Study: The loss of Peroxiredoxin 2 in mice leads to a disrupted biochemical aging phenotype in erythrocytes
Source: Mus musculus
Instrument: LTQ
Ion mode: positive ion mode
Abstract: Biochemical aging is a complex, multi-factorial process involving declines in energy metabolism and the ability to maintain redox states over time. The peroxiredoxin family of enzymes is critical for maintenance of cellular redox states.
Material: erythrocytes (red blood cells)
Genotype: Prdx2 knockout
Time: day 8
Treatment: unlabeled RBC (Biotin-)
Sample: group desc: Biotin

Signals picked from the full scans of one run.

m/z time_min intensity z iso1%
252.3 5.43 1.1e4 - -
438.3 5.43 5.1e4 - -
475.4 5.43 4.9e4 - -
512.3 5.43 2.9e4 - -
536.1 5.43 2.1e4 - -
696.4 5.43 2.0e4 - -
571.3 5.43 1.9e4 - -
688.4 5.43 1.6e4 - -
231.2 5.43 1.6e4 - -
116.2 5.43 1.4e4 - -
902.4 5.43 1.1e4 - -
147.2 5.44 4.7e4 - -
494.2 5.44 3.5e4 - -
728.5 5.44 3.0e4 - -
798.6 5.44 2.3e4 - -
822.5 5.44 2.2e4 - -
513.4 5.44 2.1e4 - -
706.7 5.44 1.6e4 - -
193.1 5.44 1.0e4 - -
263.3 5.45 4.1e4 - -
898.4 5.45 2.8e4 - -
284.2 5.45 2.6e4 - -
800.7 5.45 2.5e4 - -
467.3 5.45 2.5e4 - -
539.4 5.45 2.2e4 - -
802.6 5.45 2.0e4 - -
732.9 5.45 1.9e4 - -
686.3 5.45 1.8e4 - -
788.6 5.45 1.6e4 - -
556.2 5.45 1.6e4 - -
431.3 5.45 6.2e4 - -
778.5 5.45 5.5e4 - -
854.4 5.45 5.4e4 - -
772.5 5.45 4.4e4 1 69
553.5 5.45 4.3e4 - -
500.3 5.45 4.2e4 - -
486.2 5.45 3.9e4 - -
554.3 5.45 3.9e4 - -
343.2 5.45 3.4e4 - -
637.4 5.45 3.2e4 - -
859.5 5.45 2.9e4 - -
491.3 5.45 2.2e4 - -
487.2 5.45 2.2e4 - -
621.7 5.45 1.8e4 - -
841.5 5.45 1.7e4 - -
823.7 5.46 3.5e4 - -
724.4 5.46 3.4e4 - -
283.2 5.46 3.2e4 - -
771.5 5.46 3.0e4 - -
212.2 5.46 2.7e4 - -
786.5 5.46 2.6e4 - -
655.0 5.46 2.0e4 - -
789.5 5.46 1.9e4 - -
219.2 5.46 1.9e4 - -
684.4 5.46 1.8e4 - -
296.3 5.46 1.6e4 - -
776.4 5.47 5.3e4 - -
595.5 5.47 5.2e4 - -
550.2 5.47 4.7e4 - -
408.4 5.47 4.7e4 - -
727.5 5.47 4.7e4 - -
511.5 5.47 4.2e4 - -
317.3 5.47 4.2e4 - -
456.1 5.47 4.1e4 - -
639.4 5.47 4.1e4 - -
409.3 5.47 3.6e4 - -
781.7 5.47 3.2e4 - -
341.3 5.47 3.0e4 - -
461.3 5.47 2.6e4 - -
881.3 5.47 2.0e4 - -
230.2 5.47 1.9e4 - -
594.6 5.47 1.8e4 - -
904.0 5.47 1.7e4 - -
700.5 5.47 1.6e4 - -
562.2 5.47 1.2e4 - -
836.5 5.47 6.0e4 1 47
328.2 5.47 5.7e4 - -
326.3 5.47 5.4e4 - -
201.0 5.47 3.8e4 - -
754.5 5.47 3.7e4 1 72
805.8 5.47 3.5e4 - -
376.3 5.47 3.3e4 - -
499.4 5.47 2.9e4 - -
826.5 5.47 2.6e4 - -
630.3 5.47 2.3e4 - -
540.2 5.47 2.3e4 - -
717.5 5.47 2.2e4 - -
714.5 5.47 2.2e4 - -
801.6 5.47 2.1e4 - -
645.2 5.47 2.0e4 - -
651.2 5.47 1.4e4 - -
375.4 5.48 6.1e4 - -
278.3 5.48 6.0e4 - -
322.3 5.48 5.9e4 - -
752.3 5.48 5.6e4 1 55
407.4 5.48 5.1e4 - -
321.2 5.48 4.6e4 - -
369.4 5.48 4.4e4 - -
168.1 5.48 3.8e4 - -
629.5 5.48 3.5e4 1 46
741.5 5.48 3.0e4 - -
228.2 5.48 2.9e4 - -
743.5 5.48 2.9e4 - -
740.4 5.48 2.5e4 - -
216.1 5.48 2.2e4 - -
719.0 5.48 2.1e4 - -
651.5 5.48 1.8e4 - -
586.2 5.48 1.7e4 - -
985.0 5.48 1.7e4 - -
483.3 5.49 3.9e4 - -
462.3 5.49 3.1e4 - -
364.1 5.49 2.9e4 - -
862.5 5.49 2.2e4 - -
733.5 5.49 2.1e4 - -
631.2 5.49 1.7e4 - -
884.6 5.49 1.5e4 - -
538.4 5.49 1.4e4 - -
242.3 5.49 1.4e4 - -
213.1 5.49 1.3e4 - -
424.2 5.49 5.7e4 - -
744.4 5.49 5.2e4 1 71
505.3 5.49 5.1e4 1 33
604.1 5.49 3.6e4 - -
692.5 5.49 2.7e4 - -
708.3 5.49 2.5e4 - -
798.7 5.49 2.5e4 - -
748.5 5.49 2.4e4 - -
799.7 5.49 2.2e4 - -
656.2 5.49 1.6e4 - -
912.0 5.49 1.6e4 - -
189.2 5.49 1.5e4 - -
555.2 5.49 1.0e4 - -
500.2 5.50 5.1e4 - -
303.2 5.50 4.9e4 - -
320.2 5.50 4.4e4 - -
337.2 5.50 3.7e4 - -
604.4 5.50 3.6e4 - -
482.2 5.50 2.9e4 - -
487.3 5.50 2.2e4 - -
649.5 5.50 2.2e4 - -
481.3 5.50 2.2e4 - -
904.3 5.50 1.9e4 - -
585.6 5.50 1.4e4 - -
697.5 5.50 1.1e4 - -
607.6 5.51 3.9e4 - -
778.5 5.51 3.1e4 - -
693.6 5.51 2.9e4 - -
818.5 5.51 2.3e4 - -
164.2 5.51 2.0e4 - -
751.1 5.51 1.8e4 - -
261.3 5.51 1.7e4 - -
695.4 5.51 1.5e4 - -
565.5 5.51 1.4e4 - -
613.2 5.51 1.4e4 - -
190.2 5.51 1.0e4 - -
266.3 5.51 1.0e4 - -
344.4 5.51 4.9e4 - -
421.2 5.51 4.8e4 - -
609.8 5.51 3.8e4 - -
560.3 5.51 3.5e4 - -
780.3 5.51 3.4e4 - -
750.4 5.51 2.8e4 - -
404.2 5.51 2.7e4 - -
621.3 5.51 1.6e4 - -
801.5 5.51 1.5e4 - -
822.4 5.51 1.2e4 - -
476.4 5.52 4.6e4 - -
764.0 5.52 4.4e4 - -
516.3 5.52 3.7e4 - -
864.4 5.52 3.6e4 1 80
686.6 5.52 3.3e4 - -
683.0 5.52 2.3e4 - -
762.4 5.52 1.9e4 - -
607.3 5.52 1.5e4 - -
494.3 5.52 7.5e3 - -
844.5 5.53 4.5e4 1 51
390.4 5.53 4.2e4 - -
650.4 5.53 3.0e4 - -
438.2 5.53 2.5e4 - -
648.4 5.53 2.1e4 - -
710.7 5.53 2.1e4 - -
327.2 5.53 2.0e4 - -
192.1 5.53 1.4e4 - -
823.3 5.53 1.4e4 - -
580.4 5.53 1.3e4 - -
633.4 5.53 8.0e3 - -
484.2 5.53 5.1e4 - -
594.3 5.53 4.1e4 - -
572.3 5.53 2.9e4 - -
777.5 5.53 2.6e4 - -
840.4 5.53 2.0e4 - -
688.6 5.53 1.7e4 - -
788.5 5.53 1.6e4 - -
642.4 5.53 1.2e4 - -
591.6 5.53 1.0e4 - -
767.8 5.54 4.9e4 - -
648.2 5.54 4.2e4 - -
742.7 5.54 4.0e4 1 61
793.8 5.54 2.8e4 - -
764.3 5.54 2.8e4 - -
